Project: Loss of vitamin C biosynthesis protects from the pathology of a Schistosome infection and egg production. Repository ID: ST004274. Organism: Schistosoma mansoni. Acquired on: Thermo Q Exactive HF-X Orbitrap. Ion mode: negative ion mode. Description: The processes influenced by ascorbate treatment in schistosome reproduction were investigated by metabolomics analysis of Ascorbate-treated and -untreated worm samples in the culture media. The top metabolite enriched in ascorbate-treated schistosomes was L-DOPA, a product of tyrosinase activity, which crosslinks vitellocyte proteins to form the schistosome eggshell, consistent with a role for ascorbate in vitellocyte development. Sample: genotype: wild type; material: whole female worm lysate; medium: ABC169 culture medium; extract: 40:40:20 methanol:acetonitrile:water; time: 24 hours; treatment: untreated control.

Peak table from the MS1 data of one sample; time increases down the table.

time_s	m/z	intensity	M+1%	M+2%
661	85.029	8.7e5	-	-
661	295.993	2.4e5	-	-
661	217.016	2.2e5	-	-
661	154.999	1.3e5	-	-
663	131.082	1.7e6	4	-
663	190.972	1.1e6	7	-
663	130.087	4.4e5	-	-
663	281.480	1.9e5	-	-
664	191.067	6.3e5	-	-
664	332.961	1.0e5	-	-
666	156.991	1.5e6	-	-
666	179.014	1.3e6	-	-
666	158.970	1.6e5	-	-
666	744.083	1.1e5	-	-
667	88.040	2.6e6	-	-
667	94.981	2.2e6	-	-
667	166.054	6.5e5	-	-
667	241.012	2.1e5	-	-
667	213.086	1.5e5	-	-
668	371.538	2.6e5	-	-
668	165.023	2.5e5	-	-
668	189.041	1.5e5	-	-
669	111.009	3.2e6	-	-
669	166.023	2.5e6	-	-
669	255.226	2.1e5	-	-
671	161.046	2.9e5	-	-
672	101.061	1.7e6	-	-
672	255.225	1.4e5	-	-
673	88.040	2.6e6	-	-
673	179.014	1.5e6	-	-
673	129.019	1.4e6	-	-
673	119.059	1.5e5	-	-
673	283.255	1.0e5	-	-
674	162.893	4.6e5	-	-
674	242.873	3.3e5	-	-
674	165.058	3.2e5	-	-
674	164.895	1.6e5	-	-
674	156.994	9.9e4	-	-
675	240.871	9.9e5	-	-
675	237.871	6.5e5	-	-
675	238.870	6.2e5	-	-
675	360.971	6.0e5	10	-
675	234.872	5.4e5	-	-
675	239.872	3.9e5	-	-
675	159.894	3.0e5	-	-
675	160.893	2.5e5	-	-
675	161.894	2.4e5	-	-
675	156.895	2.3e5	-	-
675	475.168	1.2e5	-	-
675	414.887	1.2e5	-	-
675	316.847	1.0e5	-	-
676	191.022	6.4e5	-	-
676	236.871	3.3e5	-	-
676	376.945	2.8e5	-	-
676	158.893	1.5e5	-	-
676	229.954	1.3e5	-	-
676	318.848	1.2e5	-	-
678	111.009	1.2e6	-	-
678	202.943	2.4e5	-	-
678	191.070	1.5e5	-	-
678	255.159	1.4e5	-	-
679	175.025	2.4e5	-	-
680	166.023	2.7e6	5	-
680	165.058	3.7e5	-	-
680	113.024	3.3e5	-	-
682	88.040	2.6e6	3	-
683	311.169	4.2e5	-	-
683	325.184	3.5e5	-	-
683	155.005	2.3e5	-	-
683	339.200	2.1e5	-	-
683	297.153	1.6e5	-	-
683	94.994	1.5e5	-	-
683	283.192	1.3e5	-	-
683	271.228	1.2e5	-	-
686	368.999	2.4e5	-	-
687	485.199	1.1e6	21	-
689	255.157	1.4e5	-	-
689	86.025	1.0e5	-	-
690	165.015	2.8e5	-	-
690	132.982	1.4e5	-	-
690	283.258	1.0e5	-	-
691	166.023	3.0e6	-	-
691	164.979	3.6e5	10	-
691	302.482	1.4e5	-	-
691	271.974	1.4e5	-	-
691	194.855	1.3e5	-	-
691	121.005	1.1e5	-	-
693	134.895	1.6e6	-	-
693	156.991	1.5e6	-	-
693	603.974	4.8e5	24	-
693	191.015	1.3e5	-	-
693	316.890	1.0e5	-	-
694	271.473	9.3e5	-	-
694	442.017	9.0e5	-	-
694	543.965	4.1e5	-	-
694	543.953	3.9e5	26	-
694	165.015	2.4e5	-	-
694	559.940	1.5e5	-	-
694	272.472	1.5e5	-	-
694	565.947	1.2e5	-	-
